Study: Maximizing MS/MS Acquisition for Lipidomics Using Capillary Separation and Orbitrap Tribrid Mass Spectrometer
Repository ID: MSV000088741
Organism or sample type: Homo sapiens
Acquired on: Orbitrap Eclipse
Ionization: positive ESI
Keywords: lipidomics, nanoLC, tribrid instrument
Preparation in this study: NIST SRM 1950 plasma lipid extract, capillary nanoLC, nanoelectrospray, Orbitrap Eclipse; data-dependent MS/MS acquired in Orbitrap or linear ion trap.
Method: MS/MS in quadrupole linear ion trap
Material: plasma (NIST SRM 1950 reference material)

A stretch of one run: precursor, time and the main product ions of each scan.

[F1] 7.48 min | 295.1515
peaks = [(295.1541,9),(227.0031,19),(225.0011,91),(216.1190,5),(202.1490,7),(193.1110,3),(158.9491,26),(143.0950,4),(123.0790,10),(102.0880,7),(90.9690,100),(81.0561,6),(72.9971,20),(56.9580,4)]

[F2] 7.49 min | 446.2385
peaks = [(359.9370,94),(359.2580,12),(358.8660,20),(342.0450,15),(246.0381,23),(203.1470,20),(202.0381,25),(167.1230,21),(148.9771,15),(123.0530,29),(102.0991,27),(99.0970,100),(91.0580,36),(73.0580,15)]

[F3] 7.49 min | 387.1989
peaks = [(300.9771,30),(255.1001,45),(250.9200,30),(240.9860,32),(239.0850,32),(227.1030,85),(225.0600,66),(223.0910,32),(191.0271,36),(183.0051,31),(148.9890,31),(143.0361,48),(134.9650,100),(123.0991,35)]

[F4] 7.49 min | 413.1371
peaks = [(353.0150,14),(301.0230,20),(276.9670,17),(226.9270,24),(218.9250,69),(216.8280,58),(208.9830,43),(158.9321,35),(142.9521,100),(140.9041,19),(102.0891,16),(90.9771,69),(82.9621,62),(80.8751,89)]

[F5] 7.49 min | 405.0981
peaks = [(336.9930,30),(289.0660,24),(268.9980,28),(231.0040,30),(220.8960,27),(216.9210,28),(210.9530,25),(200.9880,44),(134.9820,38),(104.9761,63),(90.9031,44),(82.9720,47),(80.9601,100),(64.9670,25)]

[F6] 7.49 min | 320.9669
peaks = [(303.0750,20),(262.8980,17),(253.0670,24),(204.9061,10),(203.1091,100),(184.9340,28),(144.9980,18),(143.0730,11),(140.8870,17),(135.0000,95),(123.1060,15),(98.9830,32),(90.9330,14),(81.0200,73)]

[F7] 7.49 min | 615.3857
peaks = [(515.1380,44),(479.1891,20),(435.0020,15),(415.3201,17),(401.3120,86),(371.4280,14),(371.0740,26),(328.1551,14),(314.0861,29),(216.1240,100),(123.0440,27),(102.0860,69),(82.8790,14),(80.9971,19)]

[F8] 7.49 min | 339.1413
peaks = [(270.9431,35),(242.9540,15),(220.9370,14),(203.0910,98),(185.0630,19),(172.9430,24),(158.8930,17),(144.9310,11),(134.9910,100),(123.0740,8),(105.0001,32),(90.9700,44),(82.9461,19),(80.9830,21)]

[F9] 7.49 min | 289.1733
peaks = [(271.0600,3),(231.0291,2),(220.9110,5),(189.0230,3),(168.9130,4),(166.0370,69),(163.0170,3),(148.0611,100),(104.9221,5),(98.9821,2),(90.9430,39),(87.9740,4),(80.9700,3),(64.9730,2)]

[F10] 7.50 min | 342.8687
peaks = [(256.9470,4),(245.0050,4),(216.9801,13),(216.0860,6),(202.0910,16),(158.9250,10),(148.9581,8),(144.9220,5),(143.1710,14),(123.0910,17),(105.0130,4),(102.0540,6),(90.9670,38),(81.0090,100)]

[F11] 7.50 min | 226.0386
peaks = [(208.8721,4),(197.0170,3),(146.9821,6),(135.0811,3),(117.0760,7),(105.0201,100),(99.0690,3),(95.0920,4),(81.0181,29),(79.0670,9),(68.9930,3),(62.9630,3),(56.9980,3),(54.9670,70)]

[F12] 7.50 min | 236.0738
peaks = [(219.1080,100),(180.0730,25),(178.9890,5),(176.0170,7),(141.0070,44),(135.0420,4),(120.0301,4),(105.1250,5),(104.1290,5),(95.0110,38),(77.0341,11),(58.9841,7),(57.9740,10),(56.9460,23)]

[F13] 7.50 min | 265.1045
peaks = [(223.0570,17),(222.1921,8),(207.0430,9),(204.9991,12),(184.1501,9),(162.9110,8),(158.9801,15),(148.9920,7),(145.0101,23),(135.0721,12),(128.9220,17),(102.0700,17),(98.9950,18),(80.9560,100)]

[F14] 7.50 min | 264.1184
peaks = [(247.0340,6),(222.0750,100),(221.1580,4),(220.0140,4),(218.2300,2),(206.0650,4),(204.0681,54),(202.0870,3),(164.0120,3),(123.1081,6),(102.0710,6),(100.0950,3),(82.9991,2),(57.9760,5)]

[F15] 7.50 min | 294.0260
peaks = [(225.9260,43),(221.0271,24),(202.9410,37),(201.9490,57),(175.9600,85),(164.0300,100),(156.9990,25),(144.9800,22),(123.0220,36),(102.0841,84),(84.9531,28),(82.9150,24),(80.9870,53),(58.0040,30)]

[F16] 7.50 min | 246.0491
peaks = [(204.0260,38),(189.0721,44),(164.0101,53),(146.0981,30),(145.0380,21),(115.0331,32),(102.0510,100),(101.0870,39),(99.0130,46),(85.0960,16),(84.1021,54),(73.0320,27),(69.0211,17),(61.9880,16)]

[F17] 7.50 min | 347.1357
peaks = [(289.2130,20),(288.8010,22),(247.1111,34),(246.0710,17),(230.8980,24),(224.0740,62),(220.8970,21),(210.9740,21),(142.9560,25),(105.0101,18),(102.1280,63),(90.9891,65),(82.9861,41),(80.9471,100)]

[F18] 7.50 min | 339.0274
peaks = [(281.0280,11),(270.8940,32),(242.8640,15),(220.9410,15),(203.0921,93),(185.1490,14),(172.9610,27),(158.8780,22),(144.9760,17),(135.0150,100),(105.0510,32),(90.9790,47),(82.9990,17),(81.0070,26)]

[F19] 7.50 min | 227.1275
peaks = [(151.0041,9),(142.1190,11),(115.0180,12),(114.1240,18),(109.0571,11),(108.0580,10),(100.0650,100),(91.0461,24),(88.1010,16),(83.0200,10),(80.9861,14),(69.0141,21),(56.9561,10),(54.9621,15)]

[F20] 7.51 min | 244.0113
peaks = [(226.0181,28),(163.9991,31),(159.9500,31),(144.0630,100),(123.0840,28),(104.0790,33),(102.9480,32),(102.0060,62),(87.0360,42),(84.9641,93),(83.0110,96),(81.0000,17),(73.0181,21),(55.0111,63)]

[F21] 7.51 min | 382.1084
peaks = [(323.8741,16),(321.8840,7),(314.0890,13),(256.0321,8),(245.9190,8),(243.8601,10),(241.0020,100),(228.2800,15),(184.1270,10),(178.0500,10),(164.0441,68),(119.9670,27),(90.9850,10),(80.9740,16)]

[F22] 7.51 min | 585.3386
peaks = [(485.3330,27),(467.3210,14),(402.1951,13),(385.2830,36),(371.3021,53),(328.1260,12),(324.1990,16),(284.1800,50),(216.1640,100),(202.1451,49),(184.1380,35),(123.0880,40),(102.0660,55),(84.1171,13)]

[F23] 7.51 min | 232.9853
peaks = [(215.0110,32),(190.9250,16),(173.0010,16),(159.0520,20),(153.1061,28),(145.0180,17),(109.0770,16),(104.9301,58),(96.9461,100),(90.9560,21),(84.9790,18),(82.9910,32),(69.0630,16),(56.9880,23)]

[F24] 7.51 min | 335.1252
peaks = [(287.1121,10),(279.0110,31),(268.9760,21),(231.0161,13),(219.0450,17),(210.9711,10),(200.9370,19),(196.1420,13),(193.0531,11),(142.9820,18),(123.0000,21),(102.0810,10),(90.9201,25),(80.9860,100)]

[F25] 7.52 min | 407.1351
peaks = [(338.9270,21),(293.0020,18),(288.8210,10),(271.0070,41),(230.9570,13),(226.9850,11),(220.9400,12),(218.9500,10),(203.0611,44),(134.9561,100),(104.9751,11),(90.9071,21),(82.8660,16),(80.9911,32)]

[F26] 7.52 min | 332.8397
peaks = [(274.9750,7),(217.0190,8),(216.0141,9),(206.9300,6),(202.0520,8),(196.9411,11),(167.0550,4),(143.0640,9),(134.9720,18),(128.9341,8),(123.0850,8),(98.9950,4),(90.9471,19),(80.9471,100)]

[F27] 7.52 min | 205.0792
peaks = [(188.8901,4),(173.9341,2),(168.0570,7),(165.9990,5),(165.1160,100),(164.0630,39),(150.0880,4),(148.0070,6),(146.9810,7),(100.0421,20),(88.0360,4),(86.0401,4),(56.9411,2),(54.9780,10)]

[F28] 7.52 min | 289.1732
peaks = [(202.0670,100),(168.1210,100),(166.9690,23),(166.0710,32),(163.9870,18),(149.0800,38),(148.0440,48),(145.0621,48),(143.0510,50),(123.0431,67),(102.1200,63),(90.9910,22),(84.0930,24),(80.9700,59)]

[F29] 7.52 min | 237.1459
peaks = [(220.1310,61),(219.1051,76),(179.1001,82),(177.1050,77),(137.0180,67),(121.0560,70),(109.1030,70),(105.0161,60),(95.0861,80),(90.9710,100),(83.0490,53),(81.0260,58),(59.0580,73),(57.0070,52)]

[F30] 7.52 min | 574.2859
peaks = [(433.3420,7),(360.1340,94),(320.1080,7),(312.1641,8),(302.1630,12),(255.0261,8),(242.1220,7),(216.1020,100),(206.8770,5),(176.0520,18),(158.9980,27),(123.0311,29),(90.9451,6),(80.9891,9)]

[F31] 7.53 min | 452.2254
peaks = [(434.4380,11),(384.4641,14),(351.9410,11),(315.9070,25),(302.2090,12),(298.1740,100),(248.0211,14),(202.0501,16),(200.0171,14),(184.0200,15),(165.9840,27),(123.1220,17),(98.9010,12),(84.0610,15)]

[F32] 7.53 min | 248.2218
peaks = [(230.1680,8),(229.8300,5),(222.0311,11),(203.9720,11),(192.1550,6),(189.0620,6),(188.0131,6),(164.0281,7),(159.8971,8),(120.0730,7),(105.9700,100),(99.0661,6),(88.1021,16),(56.9870,20)]

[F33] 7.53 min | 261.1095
peaks = [(243.1101,7),(215.9811,3),(203.0450,11),(200.9550,4),(177.0000,5),(161.0820,4),(149.0260,4),(144.9750,5),(142.9550,4),(135.0161,100),(104.9700,5),(82.8870,12),(80.9840,92),(62.9411,4)]

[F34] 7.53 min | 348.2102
peaks = [(291.0050,13),(232.9830,8),(230.9960,16),(228.9030,12),(212.9550,13),(185.0560,100),(184.1301,67),(174.9830,11),(146.9930,17),(144.9440,16),(104.9390,10),(91.0170,9),(82.9790,16),(80.9240,10)]

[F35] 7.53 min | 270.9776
peaks = [(242.8930,7),(221.0331,6),(212.9510,4),(203.0840,10),(202.0701,4),(144.9900,7),(142.0280,5),(135.0090,100),(123.0770,5),(116.9930,9),(105.0151,40),(88.0730,5),(82.9430,9),(80.9140,12)]

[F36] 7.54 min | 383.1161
peaks = [(342.7660,5),(325.0030,10),(322.9350,6),(314.9590,7),(267.0560,7),(256.9630,7),(246.9600,8),(241.9890,37),(215.9720,17),(203.0630,100),(189.0540,6),(135.0190,17),(126.1170,7),(80.9560,11)]

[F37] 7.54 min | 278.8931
peaks = [(261.1281,3),(220.9380,15),(210.8910,3),(163.0120,4),(161.0331,3),(149.0530,100),(142.9610,7),(104.9900,4),(90.9820,14),(87.0390,4),(82.9100,11),(81.0260,55),(60.9781,5),(58.9791,4)]

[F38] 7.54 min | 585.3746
peaks = [(485.3070,32),(449.3180,13),(402.1280,22),(385.3160,46),(371.1890,79),(302.3740,14),(284.1380,94),(216.1680,100),(202.0291,74),(184.1570,50),(123.0500,51),(101.9980,70),(84.0230,13),(81.0101,11)]

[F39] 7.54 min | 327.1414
peaks = [(268.9940,21),(266.9400,13),(258.9640,10),(251.0120,12),(233.0340,26),(191.0491,100),(175.0000,11),(164.0770,10),(153.0491,13),(142.9650,10),(123.0910,16),(98.9790,89),(82.9380,13),(64.9540,20)]

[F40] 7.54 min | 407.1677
peaks = [(339.2060,8),(292.9190,10),(291.1340,7),(289.0530,12),(270.9911,34),(230.9780,7),(220.9001,8),(203.0361,36),(144.9380,13),(135.0220,100),(104.9470,7),(90.9860,14),(82.9081,11),(80.9171,16)]

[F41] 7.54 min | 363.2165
peaks = [(345.1220,4),(327.1200,3),(309.1120,3),(269.1560,2),(227.0101,12),(158.9030,61),(148.9261,23),(143.0120,2),(135.0800,4),(123.1100,4),(121.1230,3),(90.9970,100),(81.0070,3),(57.0401,7)]

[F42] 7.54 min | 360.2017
peaks = [(260.0811,27),(216.1490,47),(176.0700,20),(163.9810,10),(163.0010,13),(158.9841,50),(146.0390,8),(142.0990,10),(123.1470,33),(102.1050,100),(98.9820,21),(84.0960,9),(80.9820,12),(61.9290,10)]

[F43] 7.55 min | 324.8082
peaks = [(267.0020,19),(256.9341,19),(222.9840,8),(209.1120,8),(206.8840,21),(205.0630,9),(193.0880,11),(189.0460,33),(140.9601,15),(135.0211,10),(90.9670,13),(82.9520,32),(80.9470,100),(62.9660,9)]

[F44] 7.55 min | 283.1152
peaks = [(242.8560,1),(142.1021,100),(88.0820,39),(54.9510,11)]

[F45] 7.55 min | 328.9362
peaks = [(270.9611,39),(268.9440,10),(255.1290,15),(242.7710,11),(220.9540,14),(203.0670,80),(202.0911,12),(162.9191,13),(145.0150,12),(134.9621,100),(123.0380,14),(98.9041,51),(82.8870,15),(80.9760,58)]

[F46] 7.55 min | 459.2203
peaks = [(299.0750,76),(295.0770,25),(255.0150,37),(239.1440,100),(227.0110,19),(225.0150,98),(221.0450,50),(197.0310,20),(166.9861,55),(149.0190,66),(134.9480,21),(123.0100,25),(90.9540,15),(73.0050,17)]

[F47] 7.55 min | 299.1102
peaks = [(283.0221,17),(281.0851,70),(253.0430,15),(240.9151,48),(239.0620,12),(231.0150,23),(222.8750,17),(162.9220,42),(123.1131,14),(105.0090,100),(90.9850,30),(82.9570,22),(80.9061,64),(64.9720,13)]

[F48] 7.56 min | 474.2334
peaks = [(338.2030,5),(269.8170,3),(260.0880,72),(242.0130,5),(220.0501,5),(216.0181,100),(209.9820,4),(203.0711,5),(176.0240,8),(158.9630,20),(133.9750,5),(123.1551,36),(102.0841,10),(80.9610,7)]

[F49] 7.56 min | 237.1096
peaks = [(219.9940,100),(219.1760,63),(191.0300,62),(179.1950,70),(177.0330,61),(137.1470,57),(121.0250,59),(109.1090,65),(97.0191,41),(95.0311,70),(90.8731,94),(81.0160,74),(58.9761,67),(56.9571,59)]

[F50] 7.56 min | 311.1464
peaks = [(293.0620,5),(252.9550,8),(242.9530,17),(239.0130,100),(230.9811,11),(226.9560,8),(225.0170,39),(221.0930,72),(174.9711,21),(134.9890,18),(107.0060,5),(91.0670,19),(80.9540,7),(72.9921,20)]

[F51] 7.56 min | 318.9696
peaks = [(301.0740,11),(260.9880,13),(202.9960,100),(191.0560,30),(182.9720,12),(144.8510,11),(139.0050,17),(134.9330,96),(120.9841,10),(99.0920,18),(91.0130,11),(82.9240,15),(80.8911,82),(64.9860,9)]

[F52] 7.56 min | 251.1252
peaks = [(233.0760,15),(191.1120,21),(163.0470,8),(152.9301,10),(148.9870,26),(135.0160,35),(123.0960,9),(121.0150,7),(120.0620,8),(98.9120,20),(95.0800,9),(80.9670,14),(58.9761,100),(56.9250,13)]

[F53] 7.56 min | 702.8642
peaks = [(498.8170,7),(440.8890,7),(430.8430,11),(390.8540,10),(384.8120,8),(381.2030,10),(373.0690,8),(362.8700,24),(315.0810,7),(226.9241,100),(216.9751,10),(158.9191,17),(134.9480,7),(90.9870,8)]

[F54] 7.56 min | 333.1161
peaks = [(315.0600,8),(272.9290,8),(217.0610,14),(216.1340,18),(206.8920,8),(202.2100,10),(197.0400,13),(158.9950,9),(143.1410,19),(135.0670,23),(129.0090,11),(123.0851,12),(90.9370,16),(80.8980,100)]

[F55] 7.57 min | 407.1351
peaks = [(339.6920,31),(289.3280,30),(272.1020,50),(225.9800,31),(209.9401,55),(204.0901,71),(202.2050,34),(175.9360,95),(170.1010,30),(162.0321,34),(135.8720,83),(135.0130,100),(122.9460,46),(81.0290,67)]

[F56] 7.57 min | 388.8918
peaks = [(330.8630,28),(329.0230,13),(321.0450,38),(302.9380,10),(272.8810,19),(270.9301,33),(252.9991,19),(203.0040,12),(194.9040,13),(184.9160,13),(135.0421,100),(90.9130,14),(82.9181,25),(80.9530,45)]

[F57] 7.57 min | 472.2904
peaks = [(372.2340,31),(371.2480,11),(332.0691,10),(258.2010,100),(216.0790,91),(210.0300,21),(184.1210,9),(176.0610,11),(143.1291,9),(133.0171,11),(123.1410,42),(103.0890,20),(102.0841,53),(81.0230,12)]

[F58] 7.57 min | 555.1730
peaks = [(366.8100,40),(360.8240,24),(299.0561,36),(298.1230,33),(292.8480,26),(242.9251,24),(240.9940,74),(230.9280,67),(226.9760,37),(216.9131,100),(216.1490,34),(158.9801,40),(104.9851,35),(80.8860,30)]

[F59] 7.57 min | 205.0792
peaks = [(165.9910,43),(164.9490,9),(163.9840,14),(162.9960,4),(161.0780,5),(151.0320,3),(149.0851,5),(147.0400,6),(133.0511,6),(122.9610,4),(91.0780,5),(89.0450,5),(80.8771,100),(56.9810,4)]

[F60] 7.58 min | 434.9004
peaks = [(334.8270,100),(298.9300,32),(284.7940,51),(284.0920,28),(240.9010,45),(230.9341,46),(202.0960,85),(184.1420,25),(123.1421,67),(105.1010,43),(102.1141,71),(98.9210,25),(91.0460,33),(80.9721,62)]
